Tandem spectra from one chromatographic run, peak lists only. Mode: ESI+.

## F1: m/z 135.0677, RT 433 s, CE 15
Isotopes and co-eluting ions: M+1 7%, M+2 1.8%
78.784[38.4], 78.828[100.0], 121.979[34.9]

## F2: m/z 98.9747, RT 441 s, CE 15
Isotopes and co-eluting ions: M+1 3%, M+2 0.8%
50.036[100.0], 54.001[62.7], 82.992[45.6], 83.070[49.1]

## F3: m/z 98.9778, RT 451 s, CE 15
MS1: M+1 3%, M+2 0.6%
67.045[100.0], 79.114[65.1], 91.039[51.4]

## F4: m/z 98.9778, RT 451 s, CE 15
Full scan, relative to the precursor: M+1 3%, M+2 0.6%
89.099[31.0], 96.406[100.0], 97.436[37.9]

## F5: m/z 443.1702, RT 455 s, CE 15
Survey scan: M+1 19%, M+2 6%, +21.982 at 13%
85.066[30.8], 86.868[17.6], 96.054[64.4], 117.862[24.0], 124.872[26.4], 126.036[22.4], 129.012[32.8], 130.088[28.4], 141.069[35.6], 142.090[22.8], 143.824[20.8], 158.026[14.0], 160.802[65.2], 184.100[41.6], 200.818[22.8], 218.108[16.0], 234.753[17.6], 253.933[22.0], 255.074[18.0], 261.126[31.5], 261.134[75.4], 270.928[26.0], 296.862[64.8], 299.367[16.4], 313.375[34.0], 316.953[15.2], 325.086[17.2], 330.936[24.4], 338.872[14.8], 345.188[100.0], 345.196[41.2], 350.989[19.6], 352.983[27.2], 387.077[24.8], 404.405[26.0], 418.821[15.6]

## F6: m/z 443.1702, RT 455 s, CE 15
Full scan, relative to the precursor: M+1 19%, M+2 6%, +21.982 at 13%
65.980[8.8], 72.047[6.3], 73.908[11.0], 98.987[10.1], 99.058[6.2], 103.030[11.4], 111.102[6.0], 113.064[16.4], 132.049[14.2], 142.093[10.7], 159.063[6.0], 165.106[8.2], 243.116[7.5], 243.123[21.5], 244.126[6.3], 261.125[5.7], 261.134[12.6], 262.134[19.3], 295.173[12.0], 316.373[4.7], 345.191[100.0], 346.197[25.9], 347.186[21.1], 348.188[8.8], 348.402[5.1], 348.926[9.8], 350.838[4.4], 359.111[20.8], 389.684[11.4], 404.813[9.8], 429.963[6.6], 438.681[5.7], 440.047[5.1]

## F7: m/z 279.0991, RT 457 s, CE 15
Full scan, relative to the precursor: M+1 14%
62.013[8.8], 65.022[4.8], 79.877[4.4], 100.865[9.0], 104.980[5.5], 125.940[5.9], 130.074[4.2], 138.853[13.6], 142.036[6.3], 144.032[9.0], 170.031[12.5], 183.038[14.0], 190.147[6.1], 201.050[100.0], 201.134[6.3], 201.909[7.2], 226.864[14.2], 229.107[4.2], 236.786[5.3], 243.904[13.8], 246.764[14.9], 257.894[17.9], 260.884[6.6], 265.081[9.4], 266.710[11.8], 267.969[14.2], 270.209[6.1], 271.096[9.0], 276.830[4.8], 279.098[48.6]

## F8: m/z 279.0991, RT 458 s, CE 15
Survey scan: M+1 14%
77.040[9.4], 96.010[6.0], 103.979[6.8], 107.009[6.2], 119.088[7.8], 139.145[41.1], 142.968[8.0], 154.076[4.1], 171.040[6.6], 171.045[20.5], 173.055[12.2], 173.061[4.8], 183.039[11.9], 183.093[5.3], 184.041[5.3], 198.979[8.6], 201.051[100.0], 202.055[12.5], 221.133[8.8], 279.099[29.2]

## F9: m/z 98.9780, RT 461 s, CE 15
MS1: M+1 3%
51.058[100.0], 60.921[53.8], 61.043[80.2], 66.049[39.6], 74.879[30.2], 87.862[21.3]

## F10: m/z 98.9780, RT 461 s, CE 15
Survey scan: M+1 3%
87.259[83.2], 90.754[100.0]

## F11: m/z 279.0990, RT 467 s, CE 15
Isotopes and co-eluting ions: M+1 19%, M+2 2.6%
51.065[40.4], 52.020[16.6], 89.100[5.5], 102.101[4.3], 103.092[16.6], 118.927[7.2], 122.998[11.9], 123.005[4.1], 125.135[8.6], 128.065[8.0], 135.115[10.0], 154.080[7.8], 155.091[4.7], 173.052[18.9], 173.057[16.1], 183.039[28.4], 185.964[17.0], 188.906[7.0], 200.148[11.9], 201.049[100.0], 202.058[5.1], 212.213[16.4], 221.978[23.6], 227.160[11.5], 234.187[5.9], 237.241[12.1], 241.970[20.5], 249.091[6.1], 260.908[8.2], 260.984[4.3], 275.899[8.0], 279.100[59.5]

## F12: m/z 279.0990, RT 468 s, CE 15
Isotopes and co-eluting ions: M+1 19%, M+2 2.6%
95.009[4.4], 122.032[4.8], 133.025[5.1], 136.008[4.8], 141.075[9.5], 144.057[8.1], 147.038[6.7], 173.061[6.5], 174.063[10.4], 183.040[24.4], 186.090[5.1], 198.979[6.0], 200.087[5.5], 201.047[53.8], 201.052[100.0], 202.054[27.0], 244.058[9.0], 263.724[35.7], 279.101[33.2]

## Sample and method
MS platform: Waters SYNAPT G2-S
